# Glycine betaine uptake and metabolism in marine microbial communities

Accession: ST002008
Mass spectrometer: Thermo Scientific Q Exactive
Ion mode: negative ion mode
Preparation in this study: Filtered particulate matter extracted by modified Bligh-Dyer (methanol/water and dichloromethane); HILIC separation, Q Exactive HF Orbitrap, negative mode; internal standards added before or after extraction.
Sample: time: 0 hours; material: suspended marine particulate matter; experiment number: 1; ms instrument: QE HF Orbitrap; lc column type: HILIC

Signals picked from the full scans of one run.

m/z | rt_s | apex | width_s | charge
214.0804 | 1001 | 1.8e5 | 84 | -
135.0554 | 1001 | 1.3e5 | 9 | -
101.0344 | 1001 | 8.4e4 | 11 | -
72.0079 | 1002 | 1.7e5 | 7 | -
100.0028 | 1002 | 1.2e5 | 28 | -
240.9459 | 1002 | 9.9e4 | 10 | -
202.0728 | 1003 | 1.7e5 | 9 | -
146.0349 | 1003 | 1.5e5 | 9 | -
137.9395 | 1004 | 1.2e5 | 13 | -
61.0173 | 1005 | 4.3e5 | 17 | -
76.9687 | 1005 | 1.4e5 | 13 | -
61.0164 | 1006 | 6.2e5 | 5 | -
216.0887 | 1006 | 1.5e5 | 7 | -
88.0027 | 1007 | 1.3e5 | 18 | -
166.0535 | 1008 | 1.2e5 | 28 | -
244.9032 | 1008 | 1.1e5 | 9 | -
171.1382 | 1009 | 1.3e5 | 5 | -
107.0370 | 1009 | 1.2e5 | 11 | -
116.9333 | 1009 | 9.5e4 | 6 | -
60.9565 | 1010 | 3.5e5 | 14 | -
101.0232 | 1010 | 2.1e5 | 13 | -
133.0590 | 1011 | 1.2e5 | 5 | -
134.9808 | 1012 | 1.3e5 | 15 | -
60.9748 | 1012 | 1.2e5 | 11 | -
134.0349 | 1013 | 7.7e5 | 8 | -
95.0238 | 1013 | 7.6e5 | 5 | -
133.0509 | 1013 | 7.2e5 | 12 | -
107.0239 | 1013 | 6.4e5 | 8 | -
81.0445 | 1013 | 6.3e5 | 12 | -
175.0618 | 1013 | 6.1e5 | 12 | -
111.0552 | 1013 | 5.9e5 | 8 | -
65.9972 | 1013 | 5.8e5 | 8 | -
123.0551 | 1013 | 5.3e5 | 4 | -
110.0348 | 1013 | 5.1e5 | 13 | -
108.0191 | 1013 | 5.1e5 | 14 | -
93.0082 | 1013 | 4.5e5 | 12 | -
162.0664 | 1013 | 4.5e5 | 16 | -
147.0666 | 1013 | 4.5e5 | 13 | -
177.0774 | 1013 | 4.5e5 | 8 | -
189.0774 | 1013 | 4.4e5 | 7 | -
138.0661 | 1013 | 4.0e5 | 12 | -
121.0395 | 1013 | 4.0e5 | 6 | -
149.0458 | 1013 | 3.9e5 | 9 | -
137.0347 | 1013 | 3.5e5 | 6 | -
125.0345 | 1013 | 3.4e5 | 14 | -
161.0460 | 1013 | 3.3e5 | 13 | -
69.0081 | 1013 | 3.0e5 | 10 | -
173.0460 | 1013 | 2.9e5 | 12 | -
173.0824 | 1013 | 2.8e5 | 12 | -
166.0614 | 1013 | 2.7e5 | 17 | -
117.0186 | 1013 | 2.7e5 | 8 | -
146.0713 | 1013 | 2.3e5 | 13 | -
113.0345 | 1013 | 2.3e5 | 15 | -
138.0298 | 1013 | 2.3e5 | 11 | -
201.0775 | 1013 | 2.0e5 | 12 | -
108.0555 | 1013 | 1.8e5 | 22 | -
174.0665 | 1013 | 1.8e5 | 11 | -
61.0064 | 1013 | 1.7e5 | 5 | -
72.9919 | 1013 | 1.5e5 | 4 | -
100.0392 | 1013 | 1.4e5 | 10 | -
150.0663 | 1014 | 5.7e5 | 6 | -
159.0667 | 1014 | 5.6e5 | 6 | -
124.0505 | 1014 | 5.1e5 | 11 | -
98.0235 | 1014 | 4.6e5 | 13 | -
74.0234 | 1014 | 3.5e5 | 33 | -
61.0266 | 1014 | 3.2e5 | 14 | -
60.8695 | 1015 | 7.9e5 | 20 | -
82.0285 | 1015 | 6.3e5 | 8 | -
84.0191 | 1015 | 1.8e5 | 8 | -
117.0909 | 1016 | 8.9e4 | 8 | -
144.0557 | 1018 | 2.9e5 | 13 | -
89.0232 | 1018 | 9.1e4 | 10 | -
186.0779 | 1019 | 4.4e5 | 8 | -
157.0510 | 1020 | 6.6e5 | 8 | -
90.0085 | 1020 | 4.7e5 | 6 | -
190.0728 | 1020 | 2.0e5 | 29 | -
185.0824 | 1020 | 1.6e5 | 5 | -
228.0888 | 1020 | 1.3e5 | 13 | -
121.0508 | 1022 | 8.8e5 | 16 | -
130.0400 | 1022 | 8.5e5 | 7 | -
105.0446 | 1022 | 7.6e5 | 12 | -
171.0668 | 1022 | 6.9e5 | 7 | -
134.0349 | 1022 | 5.8e5 | 5 | -
187.0618 | 1022 | 2.9e5 | 44 | -
172.0621 | 1022 | 2.7e5 | 7 | -
133.0396 | 1022 | 2.0e5 | 22 | -
119.0239 | 1022 | 2.0e5 | 13 | -
213.0882 | 1022 | 1.2e5 | 13 | -
60.8695 | 1023 | 5.4e5 | 9 | -
80.0105 | 1025 | 1.4e5 | 86 | -
129.0911 | 1025 | 1.3e5 | 28 | -
60.9668 | 1026 | 9.0e5 | 5 | -
115.0389 | 1026 | 2.1e5 | 57 | -
88.0028 | 1026 | 1.6e5 | 5 | -
94.9919 | 1026 | 1.3e5 | 14 | -
214.9332 | 1026 | 1.2e5 | 11 | -
105.9347 | 1026 | 8.5e4 | 6 | -
118.0399 | 1027 | 6.0e5 | 5 | -
133.0508 | 1027 | 4.8e5 | 17 | -
61.0269 | 1027 | 3.5e5 | 5 | -
138.0186 | 1027 | 1.8e5 | 23 | -
190.9742 | 1027 | 1.3e5 | 23 | -
76.9687 | 1027 | 1.2e5 | 21 | -
114.9350 | 1029 | 1.8e5 | 158 | -
133.0590 | 1029 | 1.3e5 | 17 | -
171.1382 | 1029 | 1.3e5 | 30 | -
253.9025 | 1029 | 1.3e5 | 20 | -
131.0352 | 1031 | 7.7e5 | 8 | -
120.0555 | 1031 | 6.6e5 | 10 | -
90.0085 | 1031 | 3.3e5 | 5 | -
201.0777 | 1031 | 1.9e5 | 7 | -
161.0824 | 1031 | 1.7e5 | 7 | -
151.0503 | 1031 | 1.4e5 | 7 | -
210.0781 | 1031 | 1.4e5 | 8 | -
123.9009 | 1031 | 1.3e5 | 20 | -
188.0570 | 1031 | 1.2e5 | 7 | -
80.9156 | 1032 | 1.2e5 | 8 | -
148.0506 | 1033 | 8.3e5 | 6 | -
121.0508 | 1033 | 8.0e5 | 12 | -
134.0349 | 1033 | 7.4e5 | 10 | -
122.0348 | 1033 | 7.1e5 | 8 | -
105.0446 | 1033 | 6.2e5 | 9 | -
130.0399 | 1033 | 6.0e5 | 13 | -
157.0510 | 1033 | 5.9e5 | 20 | -
107.0239 | 1033 | 5.6e5 | 4 | -
110.0347 | 1033 | 5.4e5 | 5 | -
159.0666 | 1033 | 5.3e5 | 7 | -
108.0191 | 1033 | 4.8e5 | 8 | -
95.0239 | 1033 | 4.7e5 | 9 | -
175.0617 | 1033 | 4.6e5 | 8 | -
147.0667 | 1033 | 4.4e5 | 6 | -
97.0395 | 1033 | 4.4e5 | 6 | -
65.9971 | 1033 | 3.5e5 | 8 | -
111.0188 | 1033 | 2.9e5 | 7 | -
198.0778 | 1033 | 2.9e5 | 11 | -
160.0506 | 1033 | 2.8e5 | 5 | -
161.0459 | 1033 | 2.4e5 | 12 | -
173.0461 | 1033 | 2.3e5 | 7 | -
116.0242 | 1033 | 2.1e5 | 13 | -
173.0823 | 1033 | 1.9e5 | 8 | -
96.0079 | 1033 | 1.9e5 | 23 | -
190.0727 | 1033 | 1.8e5 | 12 | -
164.0455 | 1033 | 1.8e5 | 15 | -
166.0613 | 1033 | 1.8e5 | 13 | -
228.0887 | 1033 | 1.7e5 | 8 | -
184.0621 | 1033 | 1.7e5 | 24 | -
150.0298 | 1033 | 1.4e5 | 7 | -
61.0014 | 1034 | 8.2e5 | 8 | -
61.0009 | 1035 | 8.5e5 | 10 | -
137.9395 | 1040 | 1.4e5 | 13 | -
172.9760 | 1040 | 3.2e5 | 40 | -
100.0392 | 1040 | 1.5e5 | 29 | -
134.9808 | 1041 | 1.4e5 | 16 | -
216.0885 | 1041 | 1.3e5 | 8 | -
61.0043 | 1042 | 2.8e5 | 18 | -
135.9440 | 1042 | 2.5e5 | 52 | -
137.0346 | 1043 | 1.3e5 | 17 | -
119.0239 | 1044 | 2.6e5 | 23 | -
160.0507 | 1044 | 2.0e5 | 18 | -
146.0349 | 1044 | 1.5e5 | 10 | -
152.0456 | 1044 | 1.3e5 | 8 | -
101.0344 | 1045 | 1.7e5 | 8 | -
214.9333 | 1045 | 1.2e5 | 49 | -
346.8773 | 1046 | 1.4e5 | 8 | -
166.0534 | 1046 | 1.2e5 | 12 | -
89.0232 | 1046 | 1.2e5 | 9 | -
90.0085 | 1047 | 3.3e5 | 10 | -
116.0243 | 1047 | 1.9e5 | 5 | -
164.0457 | 1047 | 1.7e5 | 5 | -
61.0098 | 1048 | 1.6e5 | 13 | -
248.9221 | 1050 | 1.2e5 | 5 | -
61.0024 | 1052 | 5.2e5 | 8 | -
256.9110 | 1053 | 1.8e5 | 15 | -
210.0782 | 1053 | 9.3e4 | 8 | -
205.1592 | 1054 | 1.8e5 | 82 | -
162.9592 | 1054 | 1.2e5 | 8 | -
101.0232 | 1054 | 9.5e4 | 13 | -
253.9026 | 1055 | 1.2e5 | 12 | -
72.9918 | 1055 | 9.1e4 | 9 | -
60.8695 | 1056 | 6.5e5 | 25 | -
61.0173 | 1057 | 4.7e5 | 6 | -
61.0367 | 1057 | 1.5e5 | 8 | -
117.0181 | 1057 | 1.2e5 | 9 | -
61.0270 | 1058 | 3.2e5 | 12 | -
123.9009 | 1058 | 1.5e5 | 21 | -
133.9840 | 1059 | 9.5e4 | 16 | -
141.0004 | 1059 | 9.3e4 | 18 | -
339.9044 | 1060 | 1.8e5 | 28 | -
131.0352 | 1061 | 5.6e5 | 10 | -
171.1382 | 1061 | 1.1e5 | 17 | -
149.0459 | 1062 | 2.2e5 | 35 | -
161.0459 | 1062 | 1.5e5 | 7 | -
222.9145 | 1063 | 1.7e5 | 36 | -
119.0240 | 1064 | 1.2e5 | 10 | -
133.0396 | 1064 | 1.0e5 | 8 | -
133.0590 | 1064 | 8.2e4 | 14 | -
118.0399 | 1065 | 3.5e5 | 9 | -
90.0085 | 1065 | 2.9e5 | 6 | -
96.0079 | 1065 | 1.1e5 | 12 | -
253.9023 | 1066 | 1.1e5 | 6 | -
112.9980 | 1067 | 1.1e5 | 24 | -
346.8770 | 1067 | 8.5e4 | 13 | -
60.8695 | 1068 | 6.7e5 | 4 | -
100.0392 | 1069 | 1.5e5 | 7 | -
137.0346 | 1070 | 1.4e5 | 14 | -
173.0824 | 1071 | 1.1e5 | 10 | -
105.9347 | 1072 | 9.9e4 | 8 | -
190.0728 | 1072 | 1.7e5 | 21 | -
60.8686 | 1072 | 1.5e5 | 6 | -
101.0232 | 1072 | 1.4e5 | 9 | -
146.0349 | 1072 | 1.3e5 | 16 | -
123.9009 | 1072 | 1.3e5 | 11 | -
94.0286 | 1072 | 8.9e4 | 8 | -
61.0268 | 1073 | 2.4e5 | 24 | -
141.0004 | 1073 | 8.2e4 | 8 | -
61.0358 | 1074 | 3.6e5 | 19 | -
92.0493 | 1074 | 1.6e5 | 28 | -
157.0114 | 1074 | 1.1e5 | 19 | -
133.9839 | 1075 | 9.8e4 | 9 | -
76.9687 | 1078 | 1.7e5 | 20 | -
166.0534 | 1078 | 9.0e4 | 12 | -
66.0085 | 1079 | 3.6e5 | 10 | -
65.9972 | 1079 | 2.3e5 | 20 | -
100.0392 | 1079 | 1.1e5 | 16 | -
138.0662 | 1080 | 2.4e5 | 9 | -
97.0395 | 1080 | 2.4e5 | 6 | -
108.0191 | 1080 | 2.1e5 | 16 | -
119.0240 | 1080 | 1.4e5 | 11 | -
166.0613 | 1080 | 1.4e5 | 10 | -
93.0081 | 1080 | 1.3e5 | 9 | -
96.0079 | 1080 | 1.3e5 | 10 | -
60.8695 | 1081 | 5.8e5 | 16 | -
61.0367 | 1081 | 1.7e5 | 7 | -
101.0344 | 1082 | 1.0e5 | 13 | -
72.0078 | 1083 | 1.4e5 | 24 | -
232.9239 | 1083 | 8.1e4 | 9 | -
138.0186 | 1084 | 1.3e5 | 40 | -
96.9686 | 1084 | 1.3e5 | 4 | -
117.0183 | 1084 | 1.1e5 | 12 | -
174.9735 | 1084 | 7.4e4 | 8 | -
227.8912 | 1085 | 2.2e5 | 63 | -
144.0557 | 1085 | 2.0e5 | 5 | -
161.0459 | 1085 | 1.5e5 | 8 | -
113.0344 | 1085 | 1.4e5 | 10 | -
265.9101 | 1088 | 1.8e5 | 54 | -
173.0825 | 1088 | 1.6e5 | 8 | -
112.9980 | 1088 | 1.2e5 | 9 | -
216.0886 | 1088 | 1.2e5 | 13 | -
158.0463 | 1088 | 9.9e4 | 9 | -
61.0165 | 1088 | 9.1e5 | 16 | -
60.8694 | 1088 | 6.3e5 | 5 | -
253.9025 | 1088 | 1.4e5 | 37 | -
63.9994 | 1089 | 1.4e5 | 6 | -
225.0890 | 1089 | 1.0e5 | 8 | -
236.9147 | 1090 | 1.1e5 | 9 | -
137.9395 | 1090 | 1.0e5 | 11 | -
272.9242 | 1091 | 1.9e5 | 29 | -
118.0399 | 1092 | 5.6e5 | 4 | -
122.0348 | 1092 | 5.6e5 | 4 | -
175.0619 | 1092 | 4.3e5 | 5 | -
202.0729 | 1092 | 2.6e5 | 13 | -
146.0714 | 1092 | 1.9e5 | 14 | -
173.0460 | 1092 | 1.6e5 | 8 | -
162.9592 | 1092 | 1.1e5 | 8 | -
190.9742 | 1093 | 1.7e5 | 64 | -
72.0079 | 1094 | 1.6e5 | 28 | -
314.8812 | 1094 | 9.1e4 | 9 | -
75.9934 | 1095 | 3.1e5 | 57 | -
165.0185 | 1096 | 1.5e5 | 25 | -
244.9033 | 1096 | 1.3e5 | 24 | -
61.0174 | 1097 | 4.5e5 | 10 | -
157.0115 | 1097 | 9.9e4 | 8 | -
101.0232 | 1098 | 1.3e5 | 15 | -
133.9840 | 1098 | 1.0e5 | 17 | -
60.9668 | 1099 | 8.3e5 | 6 | -
61.0266 | 1099 | 2.7e5 | 9 | -
256.9109 | 1101 | 1.7e5 | 9 | -
63.9994 | 1101 | 1.5e5 | 7 | -
129.0910 | 1101 | 1.1e5 | 9 | -
66.0085 | 1102 | 5.9e5 | 6 | -
61.0039 | 1102 | 2.5e5 | 22 | -
116.0243 | 1102 | 2.1e5 | 8 | -
119.0240 | 1102 | 2.1e5 | 8 | -
216.0888 | 1102 | 1.5e5 | 7 | -
185.0825 | 1102 | 1.3e5 | 6 | -
161.0460 | 1103 | 2.5e5 | 9 | -
122.0348 | 1104 | 7.4e5 | 7 | -
121.0508 | 1104 | 5.2e5 | 7 | -
110.0347 | 1104 | 5.1e5 | 6 | -
150.0663 | 1104 | 4.1e5 | 7 | -
186.0779 | 1104 | 3.8e5 | 7 | -
111.0552 | 1104 | 3.4e5 | 14 | -
152.0456 | 1104 | 2.9e5 | 5 | -
149.0459 | 1104 | 2.7e5 | 13 | -
202.0729 | 1104 | 2.6e5 | 8 | -
111.0188 | 1104 | 2.4e5 | 5 | -
84.0191 | 1104 | 1.9e5 | 9 | -
146.0714 | 1104 | 1.7e5 | 8 | -
146.0349 | 1104 | 1.7e5 | 9 | -
94.0286 | 1104 | 1.4e5 | 9 | -
179.0566 | 1104 | 1.3e5 | 8 | -
112.9980 | 1104 | 1.3e5 | 15 | -
165.0774 | 1104 | 1.0e5 | 7 | -
60.8695 | 1105 | 7.8e5 | 8 | -
148.0506 | 1105 | 7.4e5 | 7 | -
136.0505 | 1105 | 7.3e5 | 8 | -
163.0616 | 1105 | 7.0e5 | 7 | -
82.0286 | 1105 | 6.9e5 | 7 | -
92.0242 | 1105 | 6.4e5 | 8 | -
131.0352 | 1105 | 6.1e5 | 7 | -
134.0350 | 1105 | 6.1e5 | 7 | -
120.0556 | 1105 | 5.2e5 | 7 | -
105.0446 | 1105 | 4.6e5 | 8 | -
171.0668 | 1105 | 4.5e5 | 8 | -
130.0400 | 1105 | 4.5e5 | 8 | -
95.0239 | 1105 | 4.3e5 | 8 | -
107.0239 | 1105 | 4.2e5 | 7 | -
157.0511 | 1105 | 4.2e5 | 10 | -
123.0552 | 1105 | 3.9e5 | 9 | -
133.0509 | 1105 | 3.9e5 | 8 | -
175.0618 | 1105 | 3.9e5 | 7 | -
159.0667 | 1105 | 3.8e5 | 10 | -
162.0663 | 1105 | 2.9e5 | 7 | -
90.0085 | 1105 | 2.8e5 | 13 | -
121.0396 | 1105 | 2.8e5 | 8 | -
187.0618 | 1105 | 2.7e5 | 9 | -
177.0774 | 1105 | 2.6e5 | 8 | -
97.0395 | 1105 | 2.6e5 | 8 | -
160.0507 | 1105 | 2.2e5 | 8 | -
198.0779 | 1105 | 2.1e5 | 24 | -
172.0620 | 1105 | 2.0e5 | 12 | -
201.0775 | 1105 | 2.0e5 | 6 | -
137.0346 | 1105 | 1.9e5 | 10 | -
190.0728 | 1105 | 1.8e5 | 12 | -
210.0781 | 1105 | 1.7e5 | 8 | -
166.0614 | 1105 | 1.7e5 | 11 | -
173.0460 | 1105 | 1.6e5 | 7 | -
184.0621 | 1105 | 1.6e5 | 9 | -
173.0824 | 1105 | 1.5e5 | 13 | -
134.0713 | 1105 | 1.3e5 | 5 | -
160.0620 | 1105 | 1.1e5 | 8 | -
135.0555 | 1105 | 1.1e5 | 5 | -
133.0396 | 1105 | 1.1e5 | 13 | -
61.9982 | 1105 | 2.1e5 | 14 | -
127.0502 | 1105 | 1.4e5 | 11 | -
164.0456 | 1105 | 1.4e5 | 11 | -
134.9809 | 1105 | 1.4e5 | 8 | -
156.9422 | 1106 | 3.1e5 | 250 | -
105.9347 | 1106 | 1.6e5 | 9 | -
88.0027 | 1106 | 1.3e5 | 59 | -
80.0105 | 1106 | 1.1e5 | 20 | -
214.9332 | 1107 | 1.5e5 | 28 | -
84.0078 | 1107 | 1.4e5 | 32 | -
289.8974 | 1107 | 1.2e5 | 15 | -
180.9573 | 1108 | 3.2e5 | 383 | -
304.9204 | 1109 | 1.5e5 | 18 | -
80.9155 | 1109 | 9.8e4 | 8 | -
123.9009 | 1110 | 1.5e5 | 14 | -
92.0493 | 1111 | 1.7e5 | 39 | -
286.8888 | 1111 | 9.7e4 | 8 | -
227.8872 | 1112 | 2.0e5 | 46 | -
129.0910 | 1112 | 1.1e5 | 13 | -
61.0029 | 1113 | 4.1e5 | 11 | -
133.9840 | 1113 | 8.9e4 | 15 | -
60.9667 | 1114 | 7.7e5 | 6 | -
63.9994 | 1116 | 1.6e5 | 13 | -
122.0348 | 1118 | 8.0e5 | 5 | -
134.0349 | 1118 | 7.2e5 | 8 | -
131.0353 | 1118 | 6.9e5 | 10 | -
150.0663 | 1118 | 6.8e5 | 4 | -
171.0668 | 1118 | 6.8e5 | 7 | -
159.0668 | 1118 | 6.3e5 | 5 | -
66.0085 | 1118 | 6.0e5 | 8 | -
130.0400 | 1118 | 5.7e5 | 8 | -
157.0510 | 1118 | 5.4e5 | 7 | -
118.0399 | 1118 | 5.3e5 | 5 | -
123.0552 | 1118 | 4.9e5 | 7 | -
107.0433 | 1118 | 4.8e5 | 5 | -
186.0779 | 1118 | 4.8e5 | 8 | -
175.0618 | 1118 | 4.6e5 | 8 | -
189.0775 | 1118 | 4.0e5 | 8 | -
108.0191 | 1118 | 4.0e5 | 6 | -
147.0666 | 1118 | 3.7e5 | 6 | -
111.0188 | 1118 | 3.7e5 | 9 | -
138.0662 | 1118 | 3.5e5 | 6 | -
125.0345 | 1118 | 3.5e5 | 5 | -
202.0728 | 1118 | 3.4e5 | 4 | -
177.0774 | 1118 | 3.2e5 | 5 | -
216.0886 | 1118 | 3.0e5 | 5 | -
93.0081 | 1118 | 2.8e5 | 13 | -
172.0621 | 1118 | 2.6e5 | 9 | -
160.0507 | 1118 | 2.6e5 | 4 | -
65.9972 | 1118 | 2.6e5 | 11 | -
161.0460 | 1118 | 2.5e5 | 7 | -
146.0715 | 1118 | 2.4e5 | 4 | -
173.0824 | 1118 | 2.3e5 | 9 | -
69.0082 | 1118 | 2.2e5 | 10 | -
113.0345 | 1118 | 2.2e5 | 17 | -
184.0622 | 1118 | 2.1e5 | 7 | -
140.0455 | 1118 | 2.0e5 | 7 | -
